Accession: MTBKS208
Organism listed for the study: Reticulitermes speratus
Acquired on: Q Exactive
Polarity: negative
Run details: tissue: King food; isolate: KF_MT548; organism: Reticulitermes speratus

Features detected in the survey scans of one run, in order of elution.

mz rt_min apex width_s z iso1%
479.3748 27.52 1.0e4 5 - -
375.8802 27.52 8.4e3 51 - -
336.8605 27.67 4.7e4 12 - -
543.7696 27.73 1.0e4 32 - -
509.8007 27.75 7.6e4 9 - -
507.8010 27.75 6.1e4 6 - -
348.8615 27.75 5.4e4 6 - -
366.9076 27.75 4.7e4 6 - -
390.8729 27.75 4.6e4 6 - -
338.8605 27.75 4.6e4 8 - -
309.8580 27.75 3.9e4 8 - -
350.8599 27.75 2.9e4 9 - -
504.7848 27.75 2.8e4 10 - -
416.8494 27.75 2.3e4 8 - -
349.8695 27.75 2.2e4 8 - -
306.8607 27.75 2.1e4 8 - -
503.7866 27.75 2.1e4 12 - -
432.8231 27.75 2.1e4 8 - -
335.8640 27.75 2.0e4 10 - -
337.8643 27.75 1.5e4 10 - -
311.8536 27.75 1.4e4 10 - -
424.8207 27.75 1.2e4 6 - -
662.7546 27.75 1.2e4 23 - -
434.8218 27.75 1.1e4 12 - -
440.7946 27.75 1.1e4 9 - -
391.8545 27.82 1.5e4 643 - -
462.8818 27.84 2.5e4 103 - -
572.7753 27.84 2.3e4 6 - -
306.9393 27.84 1.6e4 103 - -
241.1092 27.84 9.8e3 21 - -
640.7626 27.89 8.9e3 37 - -
595.7839 27.92 9.5e3 47 - -
616.7584 27.92 8.6e3 32 - -
469.8440 27.92 8.0e3 99 - -
566.7768 27.94 1.0e4 19 - -
411.8702 27.94 9.0e3 22 - -
564.3481 28.04 6.8e4 11 1 39
450.8322 28.04 1.1e4 45 - -
348.8616 28.07 7.5e4 9 - -
390.8728 28.07 5.8e4 7 - -
366.9078 28.07 5.6e4 7 - -
436.8179 28.07 5.3e4 7 - -
504.7836 28.07 3.9e4 7 - -
371.9032 28.07 3.8e4 1002 - -
350.8601 28.07 3.8e4 9 - -
306.8610 28.07 3.4e4 7 - -
432.8227 28.07 3.0e4 7 - -
596.7619 28.07 2.9e4 11 - -
416.8493 28.07 2.8e4 7 - -
337.8645 28.07 2.5e4 10 - -
357.8565 28.07 2.1e4 7 - -
520.7801 28.07 2.1e4 7 - -
341.8823 28.07 2.1e4 26 - -
484.8373 28.07 1.9e4 9 - -
335.8639 28.07 1.8e4 7 - -
348.8726 28.07 1.8e4 5 - -
346.1793 28.07 1.7e4 9 - -
458.8614 28.07 1.6e4 9 - -
356.8320 28.07 1.6e4 5 - -
505.8058 28.07 1.6e4 9 - -
646.7810 28.07 1.6e4 20 - -
227.8950 28.07 1.6e4 9 - -
594.7658 28.07 1.5e4 38 - -
461.8089 28.07 1.5e4 29 - -
442.8857 28.07 1.2e4 85 - -
450.8694 28.07 1.2e4 14 - -
543.8045 28.07 1.2e4 12 - -
358.9237 28.07 1.1e4 89 - -
428.8281 28.07 1.0e4 12 - -
454.7910 28.07 1.0e4 16 - -
434.8958 28.07 1.0e4 14 - -
379.8665 28.07 9.7e3 9 - -
496.9892 28.07 9.3e3 25 - -
698.7955 28.07 9.2e3 18 - -
610.8119 28.07 8.5e3 10 - -
591.7656 28.07 8.4e3 17 - -
424.8207 28.07 8.3e3 14 - -
395.9091 28.07 8.1e3 10 - -
501.8629 28.07 8.0e3 126 - -
412.8673 28.10 4.4e4 379 - -
632.8057 28.10 8.5e3 23 - -
483.8192 28.10 8.1e3 92 - -
707.3753 28.13 3.3e4 13 1 37
442.8156 28.13 3.1e4 302 1 15
409.3136 28.18 2.0e4 11 1 41
505.3360 28.18 1.0e4 17 - -
348.8614 28.21 5.1e4 7 - -
459.3300 28.21 1.5e4 23 1 43
399.3503 28.25 1.1e4 10 - -
552.8621 28.25 1.1e4 62 - -
468.8997 28.33 9.3e3 62 - -
432.8233 28.43 5.6e4 6 - -
350.8599 28.43 4.2e4 13 - -
416.8491 28.43 3.9e4 8 - -
505.8054 28.43 2.8e4 15 - -
484.8378 28.43 2.0e4 8 - -
379.8657 28.43 1.6e4 10 - -
446.8405 28.43 1.1e4 12 - -
434.8954 28.43 1.0e4 8 - -
366.9079 28.45 6.4e4 7 - -
436.8177 28.45 5.9e4 10 - -
504.7829 28.45 5.0e4 13 - -
335.8637 28.45 2.5e4 10 - -
336.8604 28.48 8.1e4 8 - -
420.8436 28.48 6.5e4 10 - -
394.8932 28.48 5.9e4 935 - -
338.8606 28.48 4.6e4 9 - -
349.8696 28.48 3.5e4 10 - -
520.7799 28.48 2.3e4 10 - -
304.9098 28.48 2.3e4 12 - -
506.7840 28.48 2.0e4 14 - -
521.7764 28.48 1.9e4 7 - -
340.8566 28.48 1.7e4 9 - -
714.7676 28.48 1.2e4 11 - -
277.0130 28.48 1.0e4 13 - -
257.1042 28.48 9.2e3 16 - -
611.7562 28.48 9.0e3 8 - -
311.2245 28.48 8.7e3 17 - -
343.8826 28.48 8.4e3 35 - -
511.8209 28.67 9.1e3 88 - -
501.8637 28.67 8.1e3 99 - -
416.8490 28.74 7.4e4 7 - -
309.8581 28.74 7.1e4 7 - -
505.8057 28.74 6.7e4 9 - -
432.8229 28.74 6.6e4 7 - -
335.8637 28.74 6.3e4 7 - -
323.9986 28.74 6.3e4 7 - -
344.8793 28.74 6.0e4 51 - -
351.8697 28.74 5.8e4 13 - -
349.8697 28.74 5.6e4 7 - -
367.9087 28.74 5.6e4 7 - -
260.9173 28.74 5.0e4 7 - -
504.8060 28.74 4.8e4 7 - -
239.9502 28.74 4.4e4 7 - -
276.8914 28.74 4.2e4 7 - -
360.8535 28.74 4.1e4 23 - -
306.8607 28.74 4.1e4 7 - -
484.8382 28.74 4.0e4 11 - -
388.8775 28.74 4.0e4 7 - -
423.3119 28.74 3.9e4 11 1 18
232.9321 28.74 3.5e4 7 1 19
475.8144 28.74 3.3e4 10 - -
322.8883 28.74 3.2e4 7 - -
252.9174 28.74 3.1e4 7 - -
596.7612 28.74 3.0e4 11 - -
257.9203 28.74 2.9e4 11 - -
346.8752 28.74 2.7e4 7 - -
348.8722 28.74 2.4e4 13 - -
518.2401 28.74 2.3e4 11 - -
304.9103 28.74 2.3e4 10 - -
444.8153 28.74 2.3e4 295 - -
490.8123 28.74 2.2e4 11 - -
393.8206 28.74 2.2e4 9 - -
424.8207 28.74 2.2e4 11 - -
474.8363 28.74 2.1e4 7 - -
384.0571 28.74 2.0e4 9 - -
359.9758 28.74 2.0e4 10 - -
377.8463 28.74 2.0e4 10 - -
508.7820 28.74 1.9e4 12 - -
229.8749 28.74 1.9e4 9 - -
514.7993 28.74 1.9e4 10 - -
572.7937 28.74 1.8e4 10 - -
409.8704 28.74 1.7e4 22 - -
450.8704 28.74 1.7e4 11 - -
361.8913 28.74 1.7e4 10 - -
440.7941 28.74 1.7e4 14 - -
406.8490 28.74 1.7e4 10 - -
500.8093 28.74 1.6e4 11 - -
241.8835 28.74 1.6e4 7 - -
306.9100 28.74 1.5e4 10 - -
527.7951 28.74 1.5e4 12 - -
384.8618 28.74 1.5e4 7 - -
241.9474 28.74 1.4e4 13 - -
571.7755 28.74 1.4e4 20 - -
435.8961 28.74 1.4e4 10 - -
445.8345 28.74 1.3e4 31 - -
438.8168 28.74 1.3e4 20 - -
305.8622 28.74 1.3e4 10 - -
275.8810 28.74 1.2e4 33 - -
523.7784 28.74 1.2e4 11 - -
476.8338 28.74 1.1e4 5 - -
656.7577 28.74 1.1e4 16 - -
425.9927 28.74 1.1e4 26 - -
574.7749 28.74 1.1e4 16 - -
336.8605 28.78 5.6e4 8 - -
439.2859 28.78 3.1e4 11 - -
404.8505 28.78 2.1e4 15 - -
475.9896 28.78 1.1e4 32 - -
324.9099 28.78 1.0e4 12 - -
451.2947 28.91 6.1e4 40 1 26
313.8746 29.02 9.1e3 76 - -
472.8555 29.02 8.1e3 31 - -
562.8178 29.09 2.8e4 300 - -
507.8010 29.15 5.1e4 9 - -
512.7989 29.15 5.1e4 7 - -
390.8728 29.15 4.6e4 6 - -
436.8176 29.15 3.9e4 9 - -
366.9079 29.15 3.5e4 7 - -
509.8018 29.15 3.0e4 6 - -
416.8490 29.15 2.1e4 9 - -
504.7846 29.15 2.0e4 12 - -
474.8361 29.15 1.5e4 10 - -
233.9474 29.15 1.1e4 14 - -
334.9576 29.15 1.0e4 13 - -
526.7775 29.15 1.0e4 53 - -
233.9366 29.15 8.7e3 12 - -
348.8615 29.18 6.9e4 6 - -
432.8230 29.18 1.7e4 9 - -
730.7433 29.21 8.8e3 36 - -
881.5244 29.31 3.9e4 9 - -
483.8188 29.31 8.1e3 31 - -
478.8560 29.34 4.0e4 367 - -
251.1495 29.34 1.5e4 9 - -
437.8600 29.34 1.4e4 8 - -
353.8981 29.34 1.4e4 9 - -
473.8381 29.34 1.4e4 55 - -
260.9982 29.34 1.2e4 16 - -
422.8311 29.34 1.1e4 24 - -
278.8871 29.34 1.0e4 88 - -
253.9199 29.34 1.0e4 20 - -
719.5398 29.45 3.3e4 7 1 44
830.5039 29.45 2.7e4 13 1 49
507.8010 29.45 2.6e4 9 - -
390.8729 29.45 2.4e4 7 - -
348.8614 29.45 2.1e4 7 - -
416.8127 29.52 8.7e3 74 - -
877.2208 29.58 1.9e4 11 1 75
348.8609 29.69 2.0e4 7 - -
507.8014 29.69 1.7e4 7 - -
352.8558 29.72 6.6e4 9 - -
509.8015 29.72 3.6e4 9 - -
806.5039 29.72 1.4e4 16 - -
563.1322 29.72 1.3e4 24 - -
578.7919 29.85 2.3e4 382 - -
496.8295 29.85 2.0e4 540 - -
468.8997 29.85 1.2e4 95 - -
349.9013 29.85 7.9e3 24 - -
400.8380 29.88 1.0e4 33 - -
624.7881 29.88 8.1e3 95 - -
348.8613 29.91 6.9e4 6 - -
507.8012 29.91 6.3e4 10 - -
504.7833 29.91 5.7e4 6 - -
366.9075 29.91 4.8e4 6 - -
436.8176 29.91 4.1e4 6 - -
390.8727 29.91 3.7e4 6 - -
338.8605 29.91 3.2e4 6 - -
335.8640 29.91 2.5e4 8 - -
306.8607 29.91 2.4e4 8 - -
432.8231 29.91 2.3e4 6 - -
474.8373 29.91 1.7e4 8 - -
518.2396 29.91 1.4e4 6 - -
304.9099 29.91 1.4e4 16 1 32
543.8044 29.91 1.1e4 12 - -
431.9994 29.91 9.4e3 52 - -
422.8433 29.91 9.3e3 8 - -
393.8336 29.91 9.2e3 16 - -
551.7839 29.91 8.8e3 14 - -
434.8947 29.91 8.8e3 12 - -
485.8172 29.91 8.5e3 19 - -
701.7349 29.91 8.0e3 30 - -
736.7616 29.91 8.0e3 35 - -
311.2246 29.91 7.9e3 12 - -
615.4913 29.96 4.5e4 11 1 41
494.8302 30.11 3.8e4 469 - -
370.8282 30.14 1.0e4 179 - -
416.8491 30.22 6.1e4 5 - -
510.8026 30.22 5.9e4 9 - -
596.7604 30.22 5.7e4 5 - -
367.9086 30.22 5.4e4 9 - -
232.9321 30.22 4.6e4 7 1 18
323.9986 30.22 3.9e4 9 - -
306.8608 30.22 3.9e4 5 - -
504.8057 30.22 3.9e4 9 - -
239.9502 30.22 3.8e4 9 - -
428.8282 30.22 3.6e4 9 - -
388.8784 30.22 3.5e4 7 - -
257.9203 30.22 3.0e4 9 - -
514.8006 30.22 2.7e4 7 - -
335.8637 30.22 2.6e4 7 - -
543.7676 30.22 2.6e4 8 - -
474.8365 30.22 2.5e4 7 - -
252.9173 30.22 2.5e4 7 1 29
229.9378 30.22 2.5e4 7 - -
281.9514 30.22 2.0e4 9 - -
458.8611 30.22 1.9e4 9 - -
526.8472 30.22 1.8e4 11 - -
518.2397 30.22 1.8e4 9 - -
322.8882 30.22 1.5e4 14 - -
359.9759 30.22 1.3e4 27 - -
275.8810 30.22 1.2e4 7 - -
556.8187 30.22 1.2e4 15 - -
325.9083 30.22 1.1e4 12 - -
446.8393 30.22 1.0e4 14 - -
664.7530 30.22 8.5e3 99 - -
481.8001 30.22 8.1e3 42 - -
432.8229 30.24 7.8e4 5 - -
309.8582 30.24 6.1e4 5 - -
338.8604 30.24 4.5e4 5 - -
351.8698 30.24 4.5e4 9 - -
225.8979 30.24 3.0e4 7 - -
520.7787 30.24 2.5e4 7 - -
327.9571 30.24 2.5e4 7 - -
273.8944 30.24 2.3e4 7 - -
266.9697 30.24 2.2e4 9 - -
338.8769 30.24 2.2e4 9 - -
384.0570 30.24 2.0e4 7 - -
264.0315 30.24 2.0e4 16 - -
349.8693 30.24 1.9e4 11 - -
360.8830 30.24 1.7e4 5 - -
251.9834 30.24 1.5e4 10 - -
361.0122 30.24 1.5e4 9 - -
241.9473 30.24 1.4e4 9 - -
393.8206 30.24 1.4e4 13 - -
317.8930 30.24 9.2e3 15 - -
383.8598 30.24 9.0e3 14 - -
493.8333 30.24 8.9e3 13 - -
317.8821 30.24 8.7e3 29 - -
498.8262 30.24 8.5e3 16 - -
571.7752 30.29 1.3e4 14 - -
437.3276 30.40 1.5e4 10 - -
453.3018 30.40 1.3e4 8 - -
306.9392 30.43 1.1e4 84 - -
512.7986 30.51 6.9e4 7 - -
348.8613 30.51 6.3e4 10 - -
436.8178 30.51 4.6e4 7 - -
390.8729 30.51 4.4e4 7 - -
366.9077 30.51 3.8e4 7 - -
504.7835 30.51 3.5e4 8 - -
432.8233 30.51 2.5e4 7 - -
335.8639 30.51 1.5e4 10 - -
639.7647 30.51 1.3e4 15 - -
614.8310 30.54 1.3e4 27 - -
427.8439 30.54 1.0e4 18 - -
594.7661 30.56 1.2e4 64 - -
524.8501 30.56 9.7e3 12 - -
504.7823 30.72 8.0e4 9 - -
432.8229 30.72 6.0e4 8 - -
416.8490 30.72 5.5e4 8 - -
309.8580 30.72 5.1e4 8 - -
338.8606 30.72 5.0e4 8 - -
335.8638 30.72 3.1e4 8 - -
505.8057 30.72 2.9e4 13 - -
340.8592 30.72 2.9e4 9 - -
488.8305 30.72 2.6e4 11 - -
351.8700 30.72 2.5e4 16 - -
520.7798 30.72 2.3e4 8 - -
596.7616 30.72 2.1e4 9 - -
349.8701 30.72 2.1e4 9 - -
306.8606 30.72 2.0e4 9 - -
518.2401 30.72 2.0e4 11 - -
514.8000 30.72 2.0e4 12 - -
363.8779 30.72 1.9e4 8 - -
229.9380 30.72 1.9e4 11 - -
450.8690 30.72 1.7e4 8 - -
474.8372 30.72 1.6e4 13 - -
440.7943 30.72 1.5e4 14 - -
241.9475 30.72 1.4e4 11 - -
543.7681 30.72 1.4e4 16 - -
300.9210 30.72 1.2e4 14 - -
360.8833 30.72 1.1e4 14 - -
384.8841 30.72 1.0e4 6 - -
227.8950 30.72 9.7e3 12 - -
551.7841 30.72 8.8e3 55 - -
572.7733 30.90 8.3e3 47 - -
366.9077 30.94 6.6e4 9 - -
507.8012 30.94 5.9e4 12 - -
436.8177 30.94 5.0e4 9 - -
348.8615 30.94 4.5e4 8 - -
518.2402 30.94 2.4e4 7 - -
520.7800 30.94 2.1e4 9 - -
883.5400 30.99 8.0e4 9 1 56
378.9179 30.99 3.3e4 209 - -
552.8615 30.99 1.9e4 15 - -
630.8059 30.99 1.6e4 66 - -
586.8078 30.99 1.1e4 15 - -
548.7691 30.99 1.1e4 15 - -
535.8327 30.99 1.1e4 24 - -
527.7952 30.99 9.3e3 97 - -
391.8199 30.99 8.9e3 46 - -
495.8473 30.99 8.8e3 14 - -
416.8126 30.99 8.5e3 57 - -
434.1680 30.99 8.4e3 22 - -
559.7781 30.99 8.4e3 17 - -
469.8437 30.99 8.4e3 64 - -
423.1645 31.16 8.6e3 42 - -
859.5408 31.18 3.2e4 9 1 46
714.7678 31.18 8.1e3 91 - -
745.5557 31.24 2.2e4 8 1 47
649.4421 31.24 1.4e4 27 1 44
808.5192 31.41 7.2e4 16 1 52
951.2414 31.56 8.3e3 9 - -
952.2425 31.59 8.6e3 7 - -
752.7347 31.59 8.1e3 60 - -
953.2407 31.62 1.1e4 7 - -
348.8615 31.74 3.7e4 6 - -
390.8730 31.74 2.9e4 6 - -
509.8022 31.74 2.6e4 6 - -
641.5073 31.76 2.8e4 9 1 22
362.8776 31.86 8.1e4 9 1 24
430.9961 31.86 8.0e4 3126 - -
